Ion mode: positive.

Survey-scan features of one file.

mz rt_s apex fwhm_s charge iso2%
367.154 619 1.6e1 8 - -
178.989 619 5.1e0 4 - -
102.010 619 4.1e0 4 - -
129.961 619 4.1e0 5 - -
253.915 620 2.0e0 4 - -
368.156 620 1.1e1 4 - -
144.988 620 5.1e0 4 - -
355.290 621 4.1e0 4 - -
137.967 621 5.1e0 5 - -
241.890 622 1.7e1 4 - -
145.938 622 9.4e0 5 - -
391.327 622 8.1e0 4 - -
186.966 622 3.5e1 3 - -
184.986 623 2.3e1 6 - -
111.984 623 1.6e1 6 - -
101.072 623 8.1e0 18 - -
100.512 624 2.4e1 8 - -
412.216 624 7.1e0 5 - -
149.954 624 6.1e0 5 - -
110.525 624 5.1e0 2 - -
147.964 624 4.7e0 3 - -
100.013 625 9.9e0 4 - -
258.883 625 7.5e0 5 - -
153.997 625 7.1e0 4 - -
101.965 625 3.0e0 4 - -
573.254 625 3.0e0 6 - -
110.021 625 3.3e1 46 - -
335.269 625 2.1e1 8 - -
125.965 625 4.1e0 4 - -
135.115 625 4.1e0 5 - -
112.101 626 3.0e0 4 - -
695.422 626 1.1e1 3 - -
153.019 626 4.1e0 4 - -
477.290 627 1.1e1 6 - -
733.300 627 8.1e0 2 - -
147.942 627 4.1e0 4 - -
130.972 628 3.5e1 6 - -
102.132 628 8.1e0 6 - -
114.972 628 6.4e0 5 - -
368.648 628 6.1e0 4 - -
258.895 628 7.1e0 8 - -
261.226 629 2.4e1 7 - -
158.006 629 1.2e1 3 - -
497.312 629 3.1e1 6 - -
367.154 629 3.0e1 3 - -
117.961 630 1.4e1 8 - -
595.296 630 1.2e1 7 - -
368.321 630 5.1e0 7 - -
129.043 630 4.1e0 5 - -
195.999 630 3.0e0 4 - -
261.231 630 1.8e1 5 - -
366.155 630 1.4e1 4 - -
578.295 630 4.1e0 4 - -
163.990 630 3.1e0 5 - -
171.159 630 3.0e0 4 - -
169.987 631 1.2e1 7 - -
102.126 631 9.6e0 4 - -
167.979 631 5.6e0 2 - -
521.743 631 2.0e0 4 - -
275.201 631 5.1e0 5 - -
128.954 632 3.6e1 11 - -
113.519 632 3.0e0 4 - -
101.010 632 7.0e0 5 - -
143.966 633 1.8e1 9 - -
241.893 633 1.8e1 6 - -
479.359 633 3.0e0 2 - -
171.999 633 9.3e0 7 - -
113.519 633 3.0e0 4 - -
140.997 634 1.4e1 11 - -
158.008 634 1.1e1 4 - -
100.011 634 6.9e0 4 - -
111.521 634 2.1e1 5 - -
700.365 634 1.1e1 4 - -
732.307 634 8.1e0 3 - -
112.960 635 1.4e1 13 - -
103.958 635 2.0e0 4 - -
130.010 635 1.0e1 7 - -
126.982 635 3.0e0 4 - -
163.998 636 6.1e0 4 - -
731.295 636 1.6e1 6 - -
452.252 636 8.1e0 5 - -
114.972 636 5.1e0 6 - -
109.022 636 4.1e0 7 - -
354.130 636 2.0e0 2 - -
111.986 637 1.8e1 5 - -
515.335 637 7.1e0 4 - -
101.012 637 5.1e0 3 - -
728.285 637 2.0e0 4 - -
241.889 637 2.7e1 4 - -
115.967 637 2.1e1 17 - -
158.004 638 1.3e1 3 - -
492.287 638 1.4e1 7 - -
117.962 638 1.0e1 6 - -
171.989 639 4.9e0 4 - -
172.981 639 2.0e0 4 - -
101.507 639 6.1e0 5 - -
155.975 640 2.0e0 5 - -
382.322 640 2.0e0 5 - -
182.986 640 1.9e1 5 - -
731.315 640 1.4e1 3 - -
101.014 640 5.1e0 3 - -
138.972 640 5.1e0 4 - -
112.519 641 1.7e1 9 - -
159.973 641 1.2e1 5 - -
100.963 641 4.1e0 5 - -
367.160 642 1.3e1 11 - -
476.292 643 3.6e1 3 - -
699.369 643 2.2e1 4 - -
128.957 643 3.5e1 6 - -
182.191 644 4.1e0 5 - -
111.952 645 4.2e0 4 - -
139.990 645 2.7e1 4 - -
154.992 645 2.4e1 5 - -
699.357 645 1.5e1 4 - -
112.965 645 1.0e1 6 - -
140.999 646 1.4e1 7 - -
113.020 646 1.3e1 8 - -
241.892 646 2.0e1 7 - -
101.510 646 6.1e0 5 - -
144.988 647 7.1e0 3 - -
102.130 647 5.1e0 5 - -
140.963 647 9.2e0 2 - -
103.956 647 2.0e0 3 - -
100.013 648 1.0e1 9 - -
303.884 648 5.1e0 3 - -
158.006 649 1.2e1 4 - -
139.992 649 3.0e1 8 - -
110.517 649 7.0e0 5 - -
130.971 650 3.3e1 10 - -
577.298 650 5.1e0 5 - -
143.966 650 2.6e1 6 - -
111.987 651 1.5e1 7 - -
520.291 651 1.4e1 4 - -
111.524 651 2.4e1 11 - -
112.521 651 1.5e1 9 - -
101.003 651 2.2e0 5 - -
114.973 652 6.1e0 7 - -
100.951 652 2.0e0 3 - -
128.956 652 3.1e1 7 - -
239.897 652 4.1e0 4 - -
578.274 652 3.0e0 3 - -
101.971 652 2.0e0 4 - -
139.989 655 3.1e1 5 - -
241.895 655 1.7e1 6 - -
100.018 655 7.1e0 4 - -
102.091 655 4.1e0 8 - -
173.078 655 2.0e0 4 - -
169.981 656 1.2e1 4 - -
158.010 656 1.2e1 4 - -
348.139 656 6.2e0 2 - -
143.963 656 2.2e1 7 - -
184.990 656 2.0e1 5 - -
140.991 656 1.7e1 5 - -
165.988 656 1.0e1 10 - -
102.034 656 4.3e0 4 - -
143.038 656 3.0e0 4 - -
182.988 657 2.2e1 7 - -
254.922 657 5.1e0 2 - -
236.938 657 5.1e0 4 - -
149.026 658 3.0e0 4 - -
732.320 658 2.0e0 5 - -
137.963 658 6.1e0 5 - -
139.026 658 4.1e0 5 - -
163.994 658 4.1e0 6 - -
334.250 659 2.1e1 3 - -
144.991 659 8.1e0 5 - -
112.105 660 2.0e0 6 - -
140.968 661 6.7e0 5 - -
100.013 661 8.1e0 7 - -
108.964 661 2.0e0 10 - -
487.246 662 2.0e1 4 - -
241.886 662 1.7e1 3 - -
469.244 662 1.3e1 4 - -
101.510 662 6.1e0 4 - -
142.987 662 6.9e0 6 - -
160.977 662 4.1e0 5 - -
125.974 663 8.1e0 3 - -
112.522 664 1.3e1 8 - -
334.252 664 1.8e1 6 - -
335.268 664 4.9e0 3 - -
487.258 665 2.0e1 4 - -
111.592 665 2.0e0 4 - -
186.963 666 3.7e1 17 - -
113.019 666 1.6e1 19 - -
145.968 666 9.1e0 4 - -
145.934 666 8.1e0 4 - -
561.178 666 7.1e0 6 - -
101.073 667 8.1e0 3 - -
110.519 667 6.1e0 6 - -
113.519 667 3.0e0 5 - -
236.942 668 5.0e0 4 - -
635.215 668 2.2e1 7 - -
158.010 668 1.4e1 5 - -
580.304 669 2.4e1 3 - -
102.028 669 7.1e0 4 - -
602.279 670 3.0e0 3 - -
169.981 670 1.4e1 6 - -
240.109 670 8.1e0 4 - -
521.699 670 5.6e0 4 - -
101.011 670 3.0e0 4 - -
